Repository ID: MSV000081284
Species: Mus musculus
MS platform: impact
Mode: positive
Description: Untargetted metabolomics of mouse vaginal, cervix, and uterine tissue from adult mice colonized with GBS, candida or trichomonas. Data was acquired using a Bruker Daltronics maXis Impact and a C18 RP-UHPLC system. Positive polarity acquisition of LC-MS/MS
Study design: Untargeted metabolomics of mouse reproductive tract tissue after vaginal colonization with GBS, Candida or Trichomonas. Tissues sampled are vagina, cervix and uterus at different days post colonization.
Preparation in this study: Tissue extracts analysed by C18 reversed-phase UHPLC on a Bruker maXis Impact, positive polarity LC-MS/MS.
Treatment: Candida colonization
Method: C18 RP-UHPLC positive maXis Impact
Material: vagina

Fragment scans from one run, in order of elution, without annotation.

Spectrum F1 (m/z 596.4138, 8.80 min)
BEGIN PEAKS
> 157.1245,1%
> 184.0755,1%
> 575.3904,1%
> 575.8946,1%
> 593.1129,1%
> 593.3983,1%
> 593.7170,1%
> 594.3956,1%
> 596.4133,100%
END PEAKS

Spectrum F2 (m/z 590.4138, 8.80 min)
BEGIN PEAKS
> 117.0928,1%
> 157.1254,1%
> 184.0777,1%
> 587.0566,1%
> 587.4036,1%
> 587.4478,1%
> 590.4141,100%
END PEAKS

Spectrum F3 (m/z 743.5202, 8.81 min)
BEGIN PEAKS
> 117.0932,2%
> 157.1246,2%
> 175.1375,2%
> 184.0771,28%
> 601.5356,5%
> 602.5355,2%
> 605.5611,1%
> 703.4812,2%
> 718.1508,2%
> 718.4828,1%
> 719.7798,2%
> 739.9866,3%
> 740.2032,2%
> 740.4809,3%
> 740.5211,5%
> 740.8597,2%
> 740.9722,1%
> 741.1949,2%
> 741.4425,1%
> 741.4787,2%
> 741.5316,2%
> 743.5200,100%
END PEAKS

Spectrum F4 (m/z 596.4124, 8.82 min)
BEGIN PEAKS
> 157.1254,1%
> 575.3896,1%
> 575.8904,1%
> 596.4137,100%
END PEAKS

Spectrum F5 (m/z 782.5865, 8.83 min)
BEGIN PEAKS
> 184.0764,100%
> 185.0799,6%
> 779.5325,20%
> 780.0339,19%
> 780.5350,9%
> 782.5859,10%
END PEAKS

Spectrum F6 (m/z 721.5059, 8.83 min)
BEGIN PEAKS
> 117.0935,2%
> 157.1270,2%
> 184.0766,5%
> 361.2801,5%
> 364.2694,1%
> 467.3163,1%
> 542.5019,2%
> 666.5001,2%
> 717.8193,2%
> 717.9476,1%
> 718.1522,7%
> 718.4846,10%
> 718.8152,6%
> 719.1166,3%
> 719.1542,3%
> 719.4464,19%
> 719.7817,21%
> 719.9935,1%
> 721.5048,100%
END PEAKS

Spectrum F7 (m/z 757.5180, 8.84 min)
BEGIN PEAKS
> 184.0766,48%
> 185.0790,2%
> 721.5082,3%
> 722.0084,3%
> 753.8031,3%
> 754.1343,3%
> 754.4741,3%
> 757.5177,100%
END PEAKS

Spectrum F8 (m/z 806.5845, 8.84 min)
BEGIN PEAKS
> 146.9844,8%
> 184.0763,100%
> 185.0793,6%
> 621.4979,10%
> 622.5021,5%
> 745.4932,9%
> 804.5688,14%
> 806.5845,10%
END PEAKS

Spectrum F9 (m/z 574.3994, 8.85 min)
BEGIN PEAKS
> 157.1244,1%
> 553.3748,1%
> 553.8750,1%
> 571.3853,1%
> 571.7162,1%
> 572.3871,1%
> 574.3999,100%
END PEAKS

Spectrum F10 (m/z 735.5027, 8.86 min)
BEGIN PEAKS
> 99.0820,1%
> 117.0936,1%
> 157.1248,2%
> 175.1360,1%
> 184.0762,12%
> 185.0801,1%
> 699.4932,9%
> 699.9958,7%
> 700.4951,3%
> 701.0019,1%
> 731.9536,1%
> 732.1661,3%
> 732.4974,3%
> 732.7175,1%
> 732.7712,1%
> 732.8257,3%
> 732.9944,1%
> 733.1642,3%
> 733.4982,3%
> 733.7833,1%
> 733.9994,1%
> 735.5038,100%
END PEAKS

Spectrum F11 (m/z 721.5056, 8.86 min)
BEGIN PEAKS
> 117.0940,2%
> 157.1260,1%
> 175.1364,1%
> 184.0766,4%
> 361.2814,3%
> 438.2979,1%
> 496.3459,1%
> 542.4987,1%
> 666.4978,1%
> 691.4786,1%
> 717.8210,2%
> 717.9605,1%
> 718.1515,7%
> 718.4844,8%
> 718.5563,1%
> 718.8190,3%
> 719.1121,1%
> 719.1616,2%
> 719.4484,7%
> 719.7829,7%
> 719.9933,1%
> 721.5060,100%
END PEAKS

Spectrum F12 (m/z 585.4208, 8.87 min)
BEGIN PEAKS
> 81.0341,12%
> 99.0826,27%
> 157.1247,98%
> 158.1288,16%
> 177.1223,10%
> 215.1676,14%
> 295.1925,12%
> 313.2014,8%
> 353.2371,15%
> 371.2484,31%
> 372.2505,9%
> 411.2790,15%
> 429.2902,22%
> 469.3266,10%
> 487.3366,18%
> 545.3727,8%
> 581.7268,24%
> 582.0651,100%
> 582.3974,69%
> 582.7282,19%
> 582.8888,17%
> 583.3903,19%
END PEAKS

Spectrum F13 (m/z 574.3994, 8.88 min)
BEGIN PEAKS
> 553.3764,1%
> 553.8768,1%
> 574.3998,100%
END PEAKS

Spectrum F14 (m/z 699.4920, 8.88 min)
BEGIN PEAKS
> 117.0929,1%
> 175.1354,1%
> 184.0761,3%
> 699.4925,100%
END PEAKS

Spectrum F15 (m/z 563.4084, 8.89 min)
BEGIN PEAKS
> 81.0333,10%
> 99.0828,23%
> 115.0775,19%
> 117.0932,6%
> 157.1246,100%
> 158.1287,10%
> 215.1687,16%
> 255.1616,7%
> 295.1932,14%
> 313.2018,7%
> 353.2355,20%
> 371.2480,27%
> 372.2517,6%
> 411.2787,8%
> 429.2910,29%
> 430.2926,6%
> 469.3229,11%
> 487.3342,15%
> 527.3685,8%
> 545.3766,9%
> 561.3792,10%
> 561.7111,6%
END PEAKS

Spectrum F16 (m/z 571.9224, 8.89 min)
BEGIN PEAKS
> 99.0821,11%
> 115.0772,9%
> 157.1253,41%
> 371.2448,8%
> 429.2907,9%
> 553.3766,100%
> 553.8771,56%
> 554.3785,14%
> 568.4014,17%
> 568.9025,26%
> 569.4053,9%
END PEAKS

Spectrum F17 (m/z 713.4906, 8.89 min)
BEGIN PEAKS
> 115.0766,1%
> 117.0934,2%
> 157.1238,1%
> 175.1373,1%
> 184.0767,3%
> 575.5119,1%
> 688.7982,1%
> 689.1338,1%
> 689.4666,1%
> 709.7844,1%
> 709.9397,1%
> 710.1111,1%
> 710.1901,1%
> 710.4432,2%
> 710.6871,1%
> 710.7391,2%
> 710.9932,3%
> 711.2427,1%
> 711.4431,1%
> 711.4959,2%
> 711.9827,1%
> 713.4903,100%
END PEAKS

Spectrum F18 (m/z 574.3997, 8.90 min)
BEGIN PEAKS
> 553.3760,1%
> 553.8773,1%
> 574.3997,100%
END PEAKS

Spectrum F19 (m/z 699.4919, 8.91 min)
BEGIN PEAKS
> 117.0935,1%
> 184.0768,1%
> 699.4922,100%
END PEAKS

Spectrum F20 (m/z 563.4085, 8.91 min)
BEGIN PEAKS
> 81.0328,8%
> 99.0822,27%
> 115.0776,21%
> 117.0928,7%
> 157.1251,100%
> 158.1284,10%
> 215.1680,15%
> 255.1605,7%
> 295.1926,13%
> 313.2047,7%
> 353.2361,19%
> 371.2476,29%
> 372.2510,6%
> 411.2785,12%
> 429.2892,28%
> 430.2945,8%
> 469.3210,10%
> 487.3345,15%
> 527.3632,9%
> 545.3768,8%
> 561.3806,18%
> 561.7086,7%
END PEAKS

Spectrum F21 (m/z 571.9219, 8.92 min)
BEGIN PEAKS
> 99.0814,5%
> 115.0776,5%
> 157.1249,43%
> 215.1680,7%
> 353.2360,6%
> 371.2473,9%
> 429.2904,8%
> 553.3759,100%
> 553.8781,54%
> 554.3807,15%
> 568.3978,6%
> 568.9019,9%
END PEAKS

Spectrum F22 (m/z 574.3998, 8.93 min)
BEGIN PEAKS
> 553.3762,1%
> 553.8778,1%
> 574.4001,100%
END PEAKS

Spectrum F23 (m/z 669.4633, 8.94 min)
BEGIN PEAKS
> 157.1258,1%
> 317.2142,1%
> 373.2436,1%
> 648.4409,1%
> 648.9362,1%
> 666.1620,1%
> 666.4137,1%
> 666.5093,3%
> 667.4542,1%
> 667.5090,1%
> 669.4649,100%
END PEAKS

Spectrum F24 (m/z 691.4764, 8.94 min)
BEGIN PEAKS
> 117.0934,15%
> 157.1249,3%
> 175.1361,10%
> 186.1267,3%
> 233.1781,5%
> 255.1637,3%
> 313.2053,4%
> 331.2147,3%
> 353.2360,3%
> 371.2485,3%
> 389.2593,7%
> 447.3002,6%
> 505.3445,5%
> 563.3870,5%
> 621.4305,4%
> 679.4725,4%
> 688.4941,3%
> 688.7988,5%
> 689.1315,5%
> 689.4685,4%
> 689.5060,5%
> 691.4777,100%
END PEAKS

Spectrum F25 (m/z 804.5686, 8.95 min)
BEGIN PEAKS
> 86.0985,7%
> 146.9842,50%
> 164.9957,4%
> 184.0764,70%
> 185.0801,4%
> 313.2792,6%
> 489.2482,5%
> 599.5148,19%
> 600.5182,8%
> 621.4985,87%
> 622.5013,39%
> 623.5051,9%
> 745.4944,71%
> 746.4968,33%
> 747.4999,8%
> 801.5050,4%
> 801.5450,5%
> 801.8317,5%
> 802.0466,5%
> 802.1656,4%
> 802.5074,5%
> 804.5687,100%
END PEAKS

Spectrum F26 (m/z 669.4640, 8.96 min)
BEGIN PEAKS
> 157.1257,2%
> 317.2137,1%
> 644.7688,1%
> 645.4370,1%
> 648.4467,1%
> 648.9453,1%
> 665.9117,1%
> 666.4151,1%
> 666.5154,2%
> 667.4641,1%
> 667.5179,1%
> 669.4645,100%
END PEAKS

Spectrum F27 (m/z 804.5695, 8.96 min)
BEGIN PEAKS
> 86.0988,9%
> 146.9843,48%
> 184.0767,60%
> 185.0799,4%
> 313.2792,7%
> 489.2478,4%
> 599.5164,17%
> 600.5201,8%
> 621.4989,86%
> 622.5023,40%
> 623.5043,8%
> 745.4949,71%
> 746.4982,35%
> 747.4996,7%
> 801.5019,4%
> 801.5424,4%
> 801.8329,4%
> 802.0469,4%
> 802.1710,4%
> 804.5696,100%
END PEAKS

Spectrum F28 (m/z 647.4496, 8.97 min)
BEGIN PEAKS
> 157.1241,1%
> 184.0765,1%
> 626.4265,1%
> 626.9301,1%
> 644.1547,1%
> 644.4221,1%
> 644.6575,1%
> 644.7700,12%
> 645.1064,13%
> 645.4399,9%
> 645.7699,3%
> 647.4502,100%
END PEAKS

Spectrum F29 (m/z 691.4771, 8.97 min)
BEGIN PEAKS
> 117.0932,17%
> 157.1249,5%
> 175.1360,11%
> 233.1796,6%
> 255.1622,3%
> 313.2036,6%
> 331.2152,5%
> 371.2464,3%
> 389.2593,11%
> 429.2929,4%
> 447.3020,10%
> 505.3470,8%
> 545.3780,3%
> 563.3859,7%
> 621.4300,6%
> 679.4749,4%
> 688.1385,4%
> 688.4731,7%
> 688.8036,5%
> 689.1335,5%
> 689.5029,5%
> 691.4775,100%
END PEAKS

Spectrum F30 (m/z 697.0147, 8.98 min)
BEGIN PEAKS
> 115.0769,15%
> 117.0938,56%
> 175.1353,52%
> 186.1282,17%
> 233.1803,21%
> 311.3001,16%
> 313.2035,16%
> 389.2589,25%
> 447.2980,25%
> 505.3451,33%
> 563.3864,30%
> 621.4310,23%
> 679.4789,19%
> 693.4766,49%
> 693.7982,22%
> 693.9896,21%
> 694.0952,90%
> 694.4335,100%
> 694.7623,92%
> 695.1016,87%
> 695.4356,62%
END PEAKS

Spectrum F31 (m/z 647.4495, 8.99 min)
BEGIN PEAKS
> 101.0622,1%
> 157.1249,1%
> 626.4287,1%
> 626.9280,1%
> 644.4376,1%
> 644.7704,8%
> 645.1053,11%
> 645.4396,8%
> 645.7764,3%
> 647.4503,100%
END PEAKS

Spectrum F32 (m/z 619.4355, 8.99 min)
BEGIN PEAKS
> 131.1099,1%
> 289.9476,1%
> 331.9590,2%
> 351.9724,1%
> 393.9782,2%
> 413.9832,2%
> 415.9812,2%
> 455.9949,2%
> 476.0034,2%
> 477.9974,6%
> 540.0153,12%
> 558.0282,5%
> 574.3995,1%
> 602.0336,1%
> 615.7520,2%
> 616.0877,7%
> 616.4224,4%
> 616.7563,2%
> 617.0951,1%
> 617.4561,2%
> 617.8754,1%
> 619.4353,100%
END PEAKS

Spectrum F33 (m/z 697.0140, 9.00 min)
BEGIN PEAKS
> 115.0775,14%
> 117.0930,22%
> 175.1370,21%
> 233.1769,11%
> 311.3003,10%
> 389.2590,16%
> 447.3035,19%
> 505.3459,20%
> 563.3955,15%
> 621.4321,14%
> 648.4423,12%
> 662.4538,13%
> 679.4727,13%
> 693.4744,41%
> 693.8016,31%
> 694.1014,38%
> 694.4340,47%
> 694.7664,99%
> 694.9351,11%
> 695.1016,100%
> 695.1819,10%
> 695.4362,80%
END PEAKS

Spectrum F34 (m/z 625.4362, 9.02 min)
BEGIN PEAKS
> 540.0166,6%
> 622.0426,56%
> 623.0451,13%
> 625.4357,100%
END PEAKS

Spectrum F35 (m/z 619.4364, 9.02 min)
BEGIN PEAKS
> 157.1249,1%
> 269.9421,1%
> 289.9443,1%
> 331.9601,1%
> 351.9678,1%
> 353.9628,1%
> 393.9781,2%
> 413.9839,3%
> 415.9816,3%
> 455.9969,2%
> 476.0015,3%
> 477.9983,5%
> 540.0153,12%
> 541.0172,1%
> 558.0253,5%
> 615.7505,4%
> 616.0886,10%
> 616.4249,6%
> 616.7493,1%
> 617.4160,1%
> 617.4513,2%
> 619.4352,100%
END PEAKS

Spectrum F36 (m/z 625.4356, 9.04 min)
BEGIN PEAKS
> 477.9980,1%
> 540.0184,3%
> 622.0425,27%
> 623.0460,6%
> 625.4363,100%
END PEAKS

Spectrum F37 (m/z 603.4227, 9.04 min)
BEGIN PEAKS
> 157.1249,1%
> 582.3980,1%
> 582.9010,1%
> 600.0721,1%
> 600.3963,1%
> 600.7418,12%
> 601.0776,12%
> 601.3536,1%
> 601.4110,7%
> 601.7472,2%
> 603.4231,100%
END PEAKS

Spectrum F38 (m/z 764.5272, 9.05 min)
BEGIN PEAKS
> 99.0824,1%
> 115.0773,1%
> 117.0924,1%
> 146.9844,1%
> 157.1250,2%
> 175.1353,1%
> 184.0766,12%
> 185.0814,2%
> 371.2497,1%
> 728.5186,4%
> 729.0152,4%
> 729.5211,2%
> 747.0150,1%
> 761.5040,3%
> 761.6023,1%
> 761.7292,1%
> 761.8378,3%
> 761.9792,1%
> 762.1760,1%
> 762.5134,3%
> 762.8185,4%
> 764.5273,100%
END PEAKS

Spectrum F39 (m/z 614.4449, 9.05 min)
BEGIN PEAKS
> 99.0828,23%
> 115.0776,22%
> 117.0922,12%
> 157.1264,100%
> 158.1306,10%
> 177.1236,9%
> 215.1678,15%
> 233.1783,9%
> 255.1631,8%
> 283.2690,11%
> 295.1925,14%
> 353.2362,15%
> 371.2507,26%
> 411.2766,10%
> 429.2900,19%
> 487.3325,13%
> 527.3739,8%
> 603.4207,8%
> 610.9138,8%
> 611.0810,22%
> 611.4108,21%
> 611.9088,9%
END PEAKS

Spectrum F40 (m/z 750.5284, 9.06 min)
BEGIN PEAKS
> 117.0921,2%
> 146.9844,4%
> 157.1252,2%
> 184.0768,8%
> 361.2825,2%
> 549.5008,2%
> 571.4808,2%
> 695.4799,3%
> 725.5161,2%
> 725.8514,3%
> 746.8317,2%
> 747.0152,4%
> 747.1693,3%
> 747.2698,9%
> 747.5139,10%
> 747.7722,5%
> 747.8425,2%
> 748.0206,2%
> 748.1409,5%
> 748.4760,6%
> 748.8090,9%
> 750.5289,100%
END PEAKS

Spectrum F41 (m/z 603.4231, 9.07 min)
BEGIN PEAKS
> 157.1256,1%
> 582.4000,1%
> 582.9019,1%
> 600.7432,3%
> 601.0770,3%
> 601.4113,2%
> 601.7454,1%
> 603.4236,100%
END PEAKS

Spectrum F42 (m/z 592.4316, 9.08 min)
BEGIN PEAKS
> 81.0341,9%
> 99.0829,23%
> 115.0770,15%
> 117.0930,9%
> 157.1253,100%
> 158.1292,9%
> 175.1369,6%
> 177.1212,6%
> 215.1684,15%
> 295.1927,13%
> 313.2067,7%
> 353.2368,15%
> 371.2484,27%
> 411.2810,10%
> 429.2914,24%
> 469.3213,10%
> 487.3352,16%
> 527.3663,8%
> 545.3801,6%
> 585.4072,5%
> 590.3776,8%
> 590.7340,20%
END PEAKS

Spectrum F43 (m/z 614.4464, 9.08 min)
BEGIN PEAKS
> 99.0832,19%
> 115.0787,10%
> 117.0922,9%
> 157.1254,100%
> 158.1308,9%
> 175.1354,8%
> 215.1684,13%
> 295.1939,13%
> 353.2406,10%
> 371.2508,17%
> 411.2831,7%
> 429.2914,18%
> 430.2984,8%
> 469.3254,8%
> 527.3649,8%
> 545.3828,7%
> 595.7362,8%
> 610.7394,18%
> 611.0779,39%
> 611.4122,55%
> 611.9110,33%
> 612.4127,17%
END PEAKS

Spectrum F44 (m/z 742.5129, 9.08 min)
BEGIN PEAKS
> 99.0831,1%
> 115.0785,1%
> 117.0932,2%
> 157.1251,2%
> 175.1369,2%
> 184.0770,6%
> 601.5266,1%
> 722.5003,1%
> 722.8285,1%
> 723.4959,1%
> 738.8098,1%
> 739.1473,1%
> 739.2068,2%
> 739.4667,3%
> 739.7122,1%
> 739.8051,2%
> 739.9747,1%
> 740.1911,2%
> 740.4590,1%
> 740.5214,4%
> 740.8608,3%
> 742.5146,100%
END PEAKS

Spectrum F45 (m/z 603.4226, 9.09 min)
BEGIN PEAKS
> 157.1251,1%
> 582.3992,1%
> 582.9013,1%
> 600.7428,1%
> 601.0776,1%
> 601.4124,1%
> 603.4229,100%
END PEAKS

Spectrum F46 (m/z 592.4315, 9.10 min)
BEGIN PEAKS
> 81.0336,9%
> 99.0824,23%
> 115.0777,19%
> 157.1254,100%
> 158.1286,12%
> 215.1683,16%
> 255.1615,7%
> 273.2106,5%
> 295.1933,13%
> 313.2042,6%
> 353.2363,17%
> 371.2486,25%
> 372.2498,6%
> 411.2787,10%
> 429.2906,26%
> 430.2947,5%
> 469.3229,12%
> 487.3358,13%
> 527.3667,10%
> 545.3798,7%
> 585.4108,6%
> 590.7390,8%
END PEAKS

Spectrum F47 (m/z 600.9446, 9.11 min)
BEGIN PEAKS
> 99.0824,9%
> 115.0775,9%
> 157.1256,55%
> 215.1684,9%
> 371.2477,13%
> 429.2914,12%
> 582.3992,100%
> 582.9007,59%
> 583.4013,17%
> 597.4225,18%
> 597.9230,26%
> 598.4260,13%
END PEAKS

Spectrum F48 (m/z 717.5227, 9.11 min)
BEGIN PEAKS
> 117.0934,100%
> 157.1256,19%
> 175.1367,69%
> 184.0764,78%
> 186.1274,24%
> 233.1794,43%
> 291.2238,18%
> 313.2051,30%
> 331.2152,19%
> 371.2491,18%
> 389.2575,27%
> 447.3038,20%
> 487.3340,18%
> 505.3444,20%
> 713.7793,18%
> 713.9887,26%
> 714.1146,32%
> 714.4516,37%
> 714.4934,31%
> 714.7880,21%
> 715.0037,16%
> 715.5079,16%
END PEAKS

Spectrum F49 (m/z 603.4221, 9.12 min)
BEGIN PEAKS
> 157.1252,1%
> 582.3985,1%
> 582.9003,1%
> 603.4225,100%
END PEAKS

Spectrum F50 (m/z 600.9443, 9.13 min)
BEGIN PEAKS
> 99.0826,10%
> 115.0773,8%
> 157.1254,44%
> 158.1288,6%
> 215.1680,9%
> 371.2474,8%
> 429.2895,9%
> 582.3983,100%
> 582.8998,58%
> 583.4006,17%
> 597.4207,7%
> 597.9243,14%
> 598.4236,8%
END PEAKS

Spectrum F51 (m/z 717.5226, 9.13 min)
BEGIN PEAKS
> 115.0771,18%
> 117.0935,100%
> 157.1244,19%
> 175.1358,79%
> 184.0770,58%
> 186.1266,19%
> 233.1788,45%
> 313.2037,27%
> 331.2175,17%
> 371.2459,18%
> 389.2610,35%
> 429.2899,18%
> 447.3035,31%
> 487.3344,16%
> 505.3469,23%
> 563.3856,23%
> 621.4291,18%
> 713.9940,44%
> 714.1163,34%
> 714.4489,40%
> 714.4936,38%
> 714.7803,20%
END PEAKS

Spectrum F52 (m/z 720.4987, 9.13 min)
BEGIN PEAKS
> 117.0933,13%
> 157.1249,3%
> 175.1361,10%
> 184.0765,7%
> 186.1284,2%
> 233.1781,6%
> 313.2024,3%
> 331.2161,2%
> 371.2474,2%
> 389.2579,4%
> 429.2917,2%
> 447.3019,5%
> 505.3476,3%
> 563.3895,4%
> 621.4332,3%
> 679.4756,2%
> 717.4765,5%
> 717.8132,6%
> 718.1484,5%
> 718.4823,3%
> 718.7990,2%
> 720.4996,100%
END PEAKS

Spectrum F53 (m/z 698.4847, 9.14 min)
BEGIN PEAKS
> 157.1251,2%
> 184.0759,2%
> 311.3014,1%
> 360.3313,22%
> 361.3351,5%
> 678.7950,1%
> 695.4481,2%
> 698.4854,100%
END PEAKS

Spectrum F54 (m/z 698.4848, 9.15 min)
BEGIN PEAKS
> 360.3307,43%
> 361.3341,10%
> 698.4854,100%
END PEAKS

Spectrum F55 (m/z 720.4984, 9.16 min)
BEGIN PEAKS
> 117.0933,17%
> 157.1253,3%
> 175.1357,14%
> 184.0769,6%
> 186.1277,3%
> 233.1787,6%
> 313.2040,5%
> 331.2144,4%
> 371.2481,3%
> 389.2577,10%
> 447.2995,9%
> 487.3348,3%
> 505.3443,8%
> 545.3779,3%
> 563.3897,6%
> 621.4297,6%
> 679.4753,5%
> 717.4758,8%
> 717.8140,8%
> 718.1468,6%
> 718.4808,4%
> 720.4988,100%
END PEAKS

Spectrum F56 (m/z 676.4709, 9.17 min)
BEGIN PEAKS
> 97.1043,2%
> 111.1188,1%
> 128.1080,1%
> 135.1195,1%
> 149.1355,2%
> 156.1412,1%
> 184.0768,4%
> 303.3106,5%
> 321.3215,9%
> 322.3238,2%
> 338.3487,34%
> 339.3514,8%
> 673.4563,10%
> 673.7943,12%
> 674.1257,8%
> 674.4619,5%
> 674.7713,1%
> 676.4719,100%
END PEAKS

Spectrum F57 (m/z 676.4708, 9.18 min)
BEGIN PEAKS
> 157.1260,1%
> 184.0764,3%
> 303.3106,1%
> 321.3193,1%
> 338.3480,7%
> 339.3519,2%
> 655.4501,1%
> 655.9543,1%
> 673.1284,1%
> 673.1740,1%
> 673.4557,10%
> 673.7918,11%
> 673.9663,1%
> 674.1262,7%
> 674.2188,1%
> 674.4613,3%
> 674.7903,2%
> 676.4717,100%
END PEAKS

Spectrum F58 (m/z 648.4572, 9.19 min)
BEGIN PEAKS
> 99.0834,1%
> 131.1102,1%
> 157.1264,1%
> 603.4233,1%
> 603.9248,1%
> 644.7630,1%
> 645.0968,1%
> 645.3937,1%
> 645.4759,2%
> 645.7428,1%
> 645.9352,1%
> 646.1911,1%
> 646.4363,1%
> 646.4850,1%
> 646.9013,2%
> 648.4576,100%
END PEAKS

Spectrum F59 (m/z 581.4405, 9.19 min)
BEGIN PEAKS
> 99.0825,57%
> 115.0759,62%
> 117.0930,100%
> 157.1249,86%
> 175.1371,28%
> 184.0793,17%
> 233.1817,21%
> 291.2196,17%
> 343.2028,43%
> 371.2476,17%
> 478.3390,33%
> 479.3378,24%
> 490.3349,16%
> 497.2875,16%
> 557.0554,15%
> 579.4125,26%
END PEAKS

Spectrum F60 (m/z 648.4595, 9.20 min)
BEGIN PEAKS
> 73.0687,1%
> 117.0936,1%
> 157.1261,1%
> 429.2970,1%
> 644.7713,1%
> 645.1048,1%
> 645.4360,1%
> 645.4805,2%
> 645.9411,1%
> 646.0797,1%
> 646.1816,1%
> 646.4872,1%
> 646.6752,1%
> 646.9080,2%
> 648.4602,100%
END PEAKS

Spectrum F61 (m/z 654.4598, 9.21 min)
BEGIN PEAKS
> 99.0829,1%
> 117.0922,1%
> 157.1253,2%
> 215.1672,1%
> 633.4357,1%
> 634.7642,1%
> 635.1094,1%
> 651.1544,1%
> 651.4167,2%
> 651.6642,1%
> 652.4424,1%
> 652.9442,1%
> 654.4597,100%
END PEAKS

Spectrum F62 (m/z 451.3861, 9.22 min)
BEGIN PEAKS
> 451.2888,3%
> 451.3868,100%
END PEAKS

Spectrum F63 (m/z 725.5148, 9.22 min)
BEGIN PEAKS
> 117.0934,8%
> 146.9852,10%
> 175.1372,7%
> 389.2603,5%
> 447.3031,7%
> 505.3461,5%
> 523.4866,5%
> 540.4902,5%
> 563.3883,4%
> 664.4858,4%
> 669.4642,5%
> 677.4656,8%
> 679.4765,4%
> 691.4793,8%
> 722.0040,11%
> 722.1633,15%
> 722.2545,5%
> 722.4995,26%
> 722.8316,15%
> 723.1651,9%
> 723.4997,5%
> 725.5173,100%
END PEAKS
